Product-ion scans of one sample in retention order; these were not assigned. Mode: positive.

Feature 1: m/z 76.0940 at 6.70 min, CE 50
|m/z|intensidade|
|:-:|:-:|
|59.068|100|
|60.067|14|
|76.094|81|

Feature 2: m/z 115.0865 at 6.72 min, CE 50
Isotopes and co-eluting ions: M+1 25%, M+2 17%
|m/z|intensidade|
|:-:|:-:|
|70.065|100|
|115.087|4|

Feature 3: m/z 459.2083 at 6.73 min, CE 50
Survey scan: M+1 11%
|m/z|intensidade|
|:-:|:-:|
|70.065|100|
|116.071|29|
|145.131|20|
|363.985|19|

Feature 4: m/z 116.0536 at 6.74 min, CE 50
|m/z|intensidade|
|:-:|:-:|
|70.065|100|

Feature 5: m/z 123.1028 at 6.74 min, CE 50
|m/z|intensidade|
|:-:|:-:|
|51.071|3|
|57.053|4|
|59.067|21|
|76.094|100|

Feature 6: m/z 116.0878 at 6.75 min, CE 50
|m/z|intensidade|
|:-:|:-:|
|70.065|100|

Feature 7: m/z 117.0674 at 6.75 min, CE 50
|m/z|intensidade|
|:-:|:-:|
|70.065|28|
|71.068|100|
|72.081|2|

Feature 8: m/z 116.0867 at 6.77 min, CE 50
|m/z|intensidade|
|:-:|:-:|
|70.065|100|

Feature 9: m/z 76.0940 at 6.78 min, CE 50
|m/z|intensidade|
|:-:|:-:|
|58.065|4|
|59.068|100|
|60.067|15|
|76.094|73|

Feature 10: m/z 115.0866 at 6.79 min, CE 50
|m/z|intensidade|
|:-:|:-:|
|70.065|100|

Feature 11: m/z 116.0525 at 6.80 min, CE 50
|m/z|intensidade|
|:-:|:-:|
|70.065|100|

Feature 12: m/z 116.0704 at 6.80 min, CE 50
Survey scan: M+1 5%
|m/z|intensidade|
|:-:|:-:|
|70.065|100|
|116.071|21|

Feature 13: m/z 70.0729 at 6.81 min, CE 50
|m/z|intensidade|
|:-:|:-:|
|43.054|100|
|68.049|74|

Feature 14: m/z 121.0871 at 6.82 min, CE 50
|m/z|intensidade|
|:-:|:-:|
|74.078|100|
|104.058|3|
|121.087|20|

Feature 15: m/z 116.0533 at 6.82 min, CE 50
|m/z|intensidade|
|:-:|:-:|
|70.065|100|

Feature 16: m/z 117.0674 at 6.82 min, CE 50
|m/z|intensidade|
|:-:|:-:|
|70.065|27|
|71.068|100|

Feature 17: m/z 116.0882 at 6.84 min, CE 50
|m/z|intensidade|
|:-:|:-:|
|70.065|100|

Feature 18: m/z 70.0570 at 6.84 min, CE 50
|m/z|intensidade|
|:-:|:-:|
|41.039|59|
|43.054|100|
|68.049|68|

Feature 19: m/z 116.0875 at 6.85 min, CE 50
|m/z|intensidade|
|:-:|:-:|
|70.065|100|

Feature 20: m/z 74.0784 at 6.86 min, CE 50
|m/z|intensidade|
|:-:|:-:|
|44.049|1|
|46.064|2|
|56.049|6|
|57.034|2|
|72.063|1|
|74.078|100|

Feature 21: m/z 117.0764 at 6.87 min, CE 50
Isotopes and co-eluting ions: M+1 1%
|m/z|intensidade|
|:-:|:-:|
|70.065|30|
|71.068|100|
|117.074|24|

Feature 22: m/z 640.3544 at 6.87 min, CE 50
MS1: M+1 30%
|m/z|intensidade|
|:-:|:-:|
|70.065|57|
|72.081|40|
|86.096|100|
|185.166|63|
|237.192|34|
|276.780|39|
|306.382|37|

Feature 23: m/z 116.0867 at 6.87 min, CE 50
|m/z|intensidade|
|:-:|:-:|
|70.065|100|

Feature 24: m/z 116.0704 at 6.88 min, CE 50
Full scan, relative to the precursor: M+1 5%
|m/z|intensidade|
|:-:|:-:|
|70.065|100|
|116.071|20|

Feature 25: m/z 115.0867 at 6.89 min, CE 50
|m/z|intensidade|
|:-:|:-:|
|70.065|100|

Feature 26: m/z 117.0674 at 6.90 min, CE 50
|m/z|intensidade|
|:-:|:-:|
|70.065|29|
|71.068|100|

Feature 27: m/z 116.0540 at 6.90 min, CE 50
|m/z|intensidade|
|:-:|:-:|
|70.065|100|

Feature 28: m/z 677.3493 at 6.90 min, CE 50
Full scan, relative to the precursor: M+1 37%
|m/z|intensidade|
|:-:|:-:|
|228.418|100|
|302.087|5|
|318.144|10|
|337.260|5|

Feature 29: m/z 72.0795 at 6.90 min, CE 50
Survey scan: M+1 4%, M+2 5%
|m/z|intensidade|
|:-:|:-:|
|55.054|100|
|57.057|15|
|72.081|87|

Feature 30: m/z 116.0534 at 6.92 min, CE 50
|m/z|intensidade|
|:-:|:-:|
|70.065|100|

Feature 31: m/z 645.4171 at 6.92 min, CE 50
|m/z|intensidade|
|:-:|:-:|
|86.096|81|
|108.996|61|
|286.211|100|
|344.967|68|

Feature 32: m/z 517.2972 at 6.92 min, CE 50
|m/z|intensidade|
|:-:|:-:|
|89.858|15|
|196.644|14|
|221.052|16|
|228.417|100|

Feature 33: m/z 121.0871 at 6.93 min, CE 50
|m/z|intensidade|
|:-:|:-:|
|74.078|100|
|121.087|18|

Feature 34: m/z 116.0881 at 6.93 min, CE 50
|m/z|intensidade|
|:-:|:-:|
|70.065|100|

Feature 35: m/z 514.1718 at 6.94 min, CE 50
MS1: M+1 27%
|m/z|intensidade|
|:-:|:-:|
|67.954|6|
|70.065|17|
|139.776|6|
|228.406|100|
|228.438|34|

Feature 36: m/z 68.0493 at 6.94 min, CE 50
|m/z|intensidade|
|:-:|:-:|
|41.039|5|
|68.049|100|

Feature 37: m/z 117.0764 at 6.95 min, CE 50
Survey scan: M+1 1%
|m/z|intensidade|
|:-:|:-:|
|70.065|30|
|71.068|100|
|117.074|25|

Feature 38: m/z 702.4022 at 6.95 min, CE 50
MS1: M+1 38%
|m/z|intensidade|
|:-:|:-:|
|187.107|100|
|188.062|66|
|361.099|72|
|689.077|76|

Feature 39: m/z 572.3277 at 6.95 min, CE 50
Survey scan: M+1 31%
|m/z|intensidade|
|:-:|:-:|
|70.065|59|
|99.265|16|
|149.792|14|
|228.423|100|

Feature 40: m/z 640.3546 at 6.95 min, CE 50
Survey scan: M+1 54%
|m/z|intensidade|
|:-:|:-:|
|69.981|83|
|70.065|100|
|106.065|79|
|305.197|79|

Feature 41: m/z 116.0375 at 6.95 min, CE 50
|m/z|intensidade|
|:-:|:-:|
|70.065|100|

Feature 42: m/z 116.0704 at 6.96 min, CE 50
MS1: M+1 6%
|m/z|intensidade|
|:-:|:-:|
|70.065|100|
|116.071|20|

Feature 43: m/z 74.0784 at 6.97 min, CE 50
|m/z|intensidade|
|:-:|:-:|
|56.049|9|
|57.033|4|
|65.694|1|
|74.078|100|

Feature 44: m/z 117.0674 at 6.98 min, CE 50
|m/z|intensidade|
|:-:|:-:|
|70.065|30|
|71.068|100|

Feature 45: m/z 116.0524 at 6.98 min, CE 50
|m/z|intensidade|
|:-:|:-:|
|70.065|100|

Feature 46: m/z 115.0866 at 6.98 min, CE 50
|m/z|intensidade|
|:-:|:-:|
|70.065|100|

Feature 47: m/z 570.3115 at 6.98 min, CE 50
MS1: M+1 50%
|m/z|intensidade|
|:-:|:-:|
|70.065|100|
|79.885|28|
|110.071|72|
|327.176|31|

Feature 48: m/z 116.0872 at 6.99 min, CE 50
|m/z|intensidade|
|:-:|:-:|
|70.065|100|

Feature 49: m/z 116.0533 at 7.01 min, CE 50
|m/z|intensidade|
|:-:|:-:|
|70.065|100|

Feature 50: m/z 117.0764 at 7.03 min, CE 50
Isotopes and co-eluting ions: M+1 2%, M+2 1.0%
|m/z|intensidade|
|:-:|:-:|
|70.065|30|
|71.068|100|
|117.074|25|

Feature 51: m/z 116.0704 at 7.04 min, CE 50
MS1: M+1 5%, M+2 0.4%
|m/z|intensidade|
|:-:|:-:|
|70.065|100|
|116.071|22|

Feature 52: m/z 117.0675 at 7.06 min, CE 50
|m/z|intensidade|
|:-:|:-:|
|70.065|28|
|71.068|100|

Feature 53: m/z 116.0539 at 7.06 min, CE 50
|m/z|intensidade|
|:-:|:-:|
|70.065|100|

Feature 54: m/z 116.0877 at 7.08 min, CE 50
|m/z|intensidade|
|:-:|:-:|
|70.065|100|

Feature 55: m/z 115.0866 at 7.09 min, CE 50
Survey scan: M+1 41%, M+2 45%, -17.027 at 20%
|m/z|intensidade|
|:-:|:-:|
|70.065|100|
|115.086|2|

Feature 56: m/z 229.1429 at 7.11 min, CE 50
|m/z|intensidade|
|:-:|:-:|
|70.065|100|
|86.096|2|
|98.060|3|
|99.064|2|
|141.102|3|
|142.106|6|
|169.097|2|
|170.101|13|

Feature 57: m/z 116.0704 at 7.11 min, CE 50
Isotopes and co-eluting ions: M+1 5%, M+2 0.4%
|m/z|intensidade|
|:-:|:-:|
|70.065|100|
|116.070|20|

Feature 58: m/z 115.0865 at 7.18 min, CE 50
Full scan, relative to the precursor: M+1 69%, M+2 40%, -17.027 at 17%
|m/z|intensidade|
|:-:|:-:|
|70.065|100|
|115.087|4|

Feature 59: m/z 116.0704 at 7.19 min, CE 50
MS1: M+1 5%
|m/z|intensidade|
|:-:|:-:|
|70.065|100|
|116.071|20|

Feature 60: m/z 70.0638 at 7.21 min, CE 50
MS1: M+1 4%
|m/z|intensidade|
|:-:|:-:|
|43.054|1|
|68.049|1|
|70.065|100|

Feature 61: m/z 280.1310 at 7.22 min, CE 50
|m/z|intensidade|
|:-:|:-:|
|70.065|100|
|71.068|36|

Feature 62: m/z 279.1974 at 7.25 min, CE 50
|m/z|intensidade|
|:-:|:-:|
|70.065|100|

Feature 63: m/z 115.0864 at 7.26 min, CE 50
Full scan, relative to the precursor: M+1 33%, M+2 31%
|m/z|intensidade|
|:-:|:-:|
|70.065|100|
|115.087|5|

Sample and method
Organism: Escherichia coli
Acquired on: Thermo Orbitrap Exploris 240
Run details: material: culture supernatant; strain: clinical isolate; time: 4 h; dose: 4x MIC
Dataset: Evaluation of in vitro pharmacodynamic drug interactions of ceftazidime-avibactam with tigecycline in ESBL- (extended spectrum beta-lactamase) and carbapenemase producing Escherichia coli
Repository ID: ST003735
